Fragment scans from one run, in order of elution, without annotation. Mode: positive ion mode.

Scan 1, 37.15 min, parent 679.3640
661.003 100
661.643 61
623.431 37
611.039 30
595.950 29
561.311 25
517.711 24
504.508 22
554.552 21
495.520 20

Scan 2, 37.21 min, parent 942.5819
942.574 100
924.216 57
925.381 43
824.593 24
857.537 22
926.359 16
898.330 15
862.458 12
531.262 11
906.217 11

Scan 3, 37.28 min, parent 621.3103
621.303 100
565.241 71
509.244 24
433.128 14
271.206 11
335.096 10
241.207 5
279.116 5
215.144 4
351.309 3

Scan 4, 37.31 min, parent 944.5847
824.484 100
926.598 23
864.615 17
925.794 14
884.628 9
588.316 9
825.596 9
927.702 8
846.685 8
908.430 7

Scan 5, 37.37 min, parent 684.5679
504.519 100
549.492 74
265.279 72
264.237 46
503.563 43
522.520 35
347.153 30
502.524 28
154.948 26
365.154 25

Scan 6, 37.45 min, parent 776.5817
183.958 100
758.647 26
759.612 5
768.129 4
717.607 3
512.489 3
739.986 3
718.906 3
691.203 3
731.630 3

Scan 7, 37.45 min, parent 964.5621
245.050 100
364.269 42
347.081 32
287.060 30
382.281 26
257.050 24
263.061 20
271.066 15
466.301 14
427.039 13

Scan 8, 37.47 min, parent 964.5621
884.635 100
820.514 14
866.613 8
722.599 8
946.718 8
824.615 6
427.025 6
885.813 4
802.591 4
424.326 4

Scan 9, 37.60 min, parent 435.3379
322.912 100
320.895 36
325.017 32
417.355 19
277.184 11
210.955 9
127.137 8
276.162 8
142.145 8
291.182 8

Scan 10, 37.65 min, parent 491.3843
473.551 100
474.393 51
333.257 35
482.972 33
403.161 29
447.419 27
449.525 26
418.789 24
411.882 22
431.124 18

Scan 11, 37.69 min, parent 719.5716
701.539 100
660.715 71
702.371 60
659.784 42
573.594 40
270.174 39
549.363 34
184.014 34
670.913 34
658.541 31

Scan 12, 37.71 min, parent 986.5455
986.545 100
722.553 56
866.596 28
723.557 16
867.599 11
704.543 6
286.980 4
449.033 3
142.939 3
467.044 3

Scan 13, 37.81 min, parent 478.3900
433.343 100
460.314 19
461.420 19
420.222 5
469.197 5
419.163 5
417.129 3
436.278 3
434.679 3
443.274 3

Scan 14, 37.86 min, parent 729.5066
687.528 100
711.472 75
311.253 64
511.358 36
667.628 31
712.360 28
688.583 25
669.594 25
482.458 22
662.324 20

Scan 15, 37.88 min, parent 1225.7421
1140.505 100
1054.911 53
1099.740 49
1138.045 42
1129.871 40
1071.646 35
1208.707 35
901.261 31
1166.562 29
1092.150 23

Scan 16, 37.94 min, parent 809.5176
184.073 100
626.522 12
185.076 11
146.982 10
745.086 4
356.218 4
210.981 4
427.013 4
539.737 4
391.462 4

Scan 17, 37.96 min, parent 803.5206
184.073 100
339.289 22
185.077 13
385.274 7
311.236 7
803.514 6
293.226 4
155.010 2
269.226 2
125.000 2

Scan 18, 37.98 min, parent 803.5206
785.644 100
339.328 61
184.043 29
385.315 24
475.350 17
311.259 17
293.203 17
465.302 16
729.542 15
649.573 14

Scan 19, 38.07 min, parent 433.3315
275.098 100
289.150 89
141.065 74
127.099 70
293.146 42
307.191 36
320.915 24
322.945 17
99.110 13
149.031 4

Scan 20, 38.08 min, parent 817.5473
184.073 100
195.003 18
185.077 11
505.232 6
692.548 6
667.364 5
361.235 5
645.488 5
371.387 4
309.342 4

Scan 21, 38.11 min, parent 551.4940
533.444 100
239.189 67
238.255 58
240.291 54
237.248 49
534.352 30
241.272 20
477.544 19
219.169 19
493.297 18

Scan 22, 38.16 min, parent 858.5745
840.793 100
841.636 95
184.087 80
282.956 76
673.660 68
798.743 57
598.597 55
802.612 51
799.636 36
264.299 36

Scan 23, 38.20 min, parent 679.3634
184.073 100
185.077 21
186.077 10
485.657 6
133.085 5
465.080 5
291.230 5
210.913 5
619.303 5
386.719 5

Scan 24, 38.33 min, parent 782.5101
219.174 100
260.164 48
346.176 35
303.170 23
184.073 19
599.500 5
146.982 4
641.512 4
723.492 2
577.519 2

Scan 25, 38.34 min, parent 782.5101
723.612 100
564.429 84
764.465 37
346.243 27
641.611 22
260.148 21
219.153 16
722.698 14
563.776 14
659.131 8

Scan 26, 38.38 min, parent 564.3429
346.155 100
260.089 12
219.109 9
547.315 3
546.372 2
345.135 1

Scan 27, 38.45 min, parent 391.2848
279.081 100
148.970 92
260.977 27
166.920 24
113.089 24
373.269 10
374.187 3
248.086 3
348.406 3
332.797 2

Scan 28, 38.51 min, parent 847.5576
298.945 100
552.469 75
770.617 68
703.576 55
829.561 47
517.253 40
788.650 30
611.454 26
519.300 20
749.599 19

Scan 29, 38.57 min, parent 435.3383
98.984 100
210.950 13
165.102 9
149.023 9
212.946 5
150.027 5
208.953 4
183.113 2
100.988 2
151.028 2

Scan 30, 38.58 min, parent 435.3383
322.865 100
324.904 28
320.904 27
291.175 21
290.173 17
277.154 15
417.348 14
276.139 13
210.856 11
128.103 9

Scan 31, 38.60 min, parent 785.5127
475.284 100
649.535 40
339.307 30
767.526 25
529.356 21
293.186 18
457.259 15
349.263 14
211.101 13
503.342 13

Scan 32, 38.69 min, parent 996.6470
978.686 100
492.504 29
979.632 18
834.517 17
510.576 12
816.675 11
911.675 11
668.293 10
938.885 9
964.808 9

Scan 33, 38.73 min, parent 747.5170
183.962 100
729.596 19
728.804 17
687.510 12
563.546 8
547.342 7
688.440 5
463.395 5
466.268 4
593.352 4

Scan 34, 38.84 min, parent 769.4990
751.521 100
459.243 81
431.220 67
441.227 18
413.187 15
433.224 4
710.621 3
533.356 2
695.551 2
505.320 2

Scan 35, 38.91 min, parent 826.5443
808.610 100
767.669 92
183.965 75
606.492 54
490.542 27
646.458 26
508.356 26
619.762 25
809.470 25
766.362 24

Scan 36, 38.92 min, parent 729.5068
184.073 100
155.010 21
511.266 20
311.258 18
339.290 17
185.076 10
512.271 9
687.379 6
366.267 5
220.019 4

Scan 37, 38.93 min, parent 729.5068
711.602 100
687.625 47
311.288 44
655.308 37
710.988 27
673.317 25
572.953 23
713.645 21
227.222 20
339.666 18

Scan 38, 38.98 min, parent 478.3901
433.292 100
461.403 17
460.262 16
418.995 5
393.860 5
418.302 5
462.508 4
422.930 4
437.300 4
436.533 3

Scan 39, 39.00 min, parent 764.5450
623.532 100
746.529 72
183.991 34
666.640 22
747.629 11
579.525 10
401.341 10
705.553 8
729.538 7
702.770 6

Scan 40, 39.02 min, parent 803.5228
184.073 100
339.289 57
311.236 14
803.518 13
385.273 12
185.077 12
293.225 8
269.227 4
155.010 4
125.000 2

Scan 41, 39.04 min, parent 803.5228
785.683 100
339.362 58
385.378 28
311.293 20
649.582 17
293.302 12
184.079 10
475.212 10
662.701 6
465.373 5

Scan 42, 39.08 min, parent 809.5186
184.073 100
185.077 11
626.523 10
146.981 9
305.976 7
750.527 5
658.777 3
191.880 3
727.620 3
702.184 3

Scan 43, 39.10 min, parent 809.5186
750.542 100
791.624 68
619.851 18
749.510 16
453.209 13
751.315 11
724.605 10
651.506 10
603.981 9
499.345 9

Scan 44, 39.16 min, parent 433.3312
275.094 100
289.086 85
141.052 51
127.051 46
293.230 26
307.204 25
85.108 18
320.928 14
322.970 12
99.078 8

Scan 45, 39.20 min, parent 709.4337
184.073 100
526.458 27
185.076 12
146.982 10
650.455 6
611.419 5
249.925 4
196.812 4
399.423 4
650.787 4

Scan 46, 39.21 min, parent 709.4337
650.459 100
699.867 41
482.565 24
691.776 23
453.297 23
692.559 22
636.622 20
663.935 18
483.377 17
624.978 17

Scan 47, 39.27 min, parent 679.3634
184.073 100
185.077 22
186.077 13
133.085 13
104.108 10
584.962 8
248.209 7
332.843 7
180.835 7
286.339 6

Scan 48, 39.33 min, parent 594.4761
104.107 100
105.110 27
184.073 26
594.476 22
185.077 8
125.000 6
186.078 3
106.111 3

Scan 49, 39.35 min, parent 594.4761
533.842 100
576.364 61
577.288 28
575.451 16
535.627 11
517.534 9
585.066 7
184.123 7
536.572 7
585.755 7

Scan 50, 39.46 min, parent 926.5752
666.584 100
908.855 79
841.535 60
867.576 52
866.544 31
890.340 29
909.623 29
640.453 26
702.608 26
907.634 25

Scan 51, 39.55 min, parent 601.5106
314.245 100
313.283 53
315.234 48
270.275 9
269.212 5
271.282 5
344.327 5
204.118 3
368.368 3
288.326 3

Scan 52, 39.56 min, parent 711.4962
575.567 100
475.360 88
576.575 36
154.947 29
237.168 27
303.286 26
210.978 26
265.229 24
447.286 20
375.222 20

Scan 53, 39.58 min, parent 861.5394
601.528 100
843.527 43
600.597 41
523.096 37
599.643 20
844.618 13
367.233 12
837.145 12
505.256 11
481.810 10

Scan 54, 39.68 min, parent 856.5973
856.585 100
184.050 26
838.770 14
797.581 11
694.553 9
596.493 8
501.154 6
283.083 6
700.562 6
796.295 5

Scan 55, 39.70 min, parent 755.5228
737.578 100
337.256 61
738.615 41
681.512 39
663.573 24
682.559 23
697.580 18
339.257 18
664.496 15
184.104 11

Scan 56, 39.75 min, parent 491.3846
473.431 100
446.367 56
431.439 35
417.351 22
474.400 18
449.436 17
433.417 12
435.229 10
346.686 10
450.252 9

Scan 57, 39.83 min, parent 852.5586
634.427 100
792.508 47
626.411 46
416.181 44
811.366 38
834.592 36
793.698 31
816.847 31
691.231 30
513.676 28

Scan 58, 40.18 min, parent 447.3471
307.179 100
141.088 47
289.205 38
85.091 13
166.985 8
99.120 5
288.346 5
149.074 5
429.419 1
275.239 1

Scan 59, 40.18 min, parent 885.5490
184.073 100
625.521 53
369.280 24
339.290 14
185.077 12
343.266 9
195.002 8
287.236 7
313.277 7
313.250 7

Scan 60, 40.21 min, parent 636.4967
581.301 100
184.115 33
340.094 6
528.771 5
525.214 4
624.376 4
353.302 4
475.071 4
359.129 3
457.520 3

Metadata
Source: Homo sapiens
Mass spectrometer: LTQ Orbitrap Velos
Preparation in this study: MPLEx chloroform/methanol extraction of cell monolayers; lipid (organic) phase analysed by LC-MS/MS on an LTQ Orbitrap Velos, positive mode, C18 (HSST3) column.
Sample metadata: treatment: mock infection; time: 36 h; extract: MPLEx chloroform/methanol, organic phase (lipids); method: lipidomics LC-MS/MS, positive mode, C18 column, LTQ Orbitrap Velos; strain: Calu-3; material: cultured lung cells, lipid extract
Study: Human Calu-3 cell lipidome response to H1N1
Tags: omics, lipidomics, H7N9
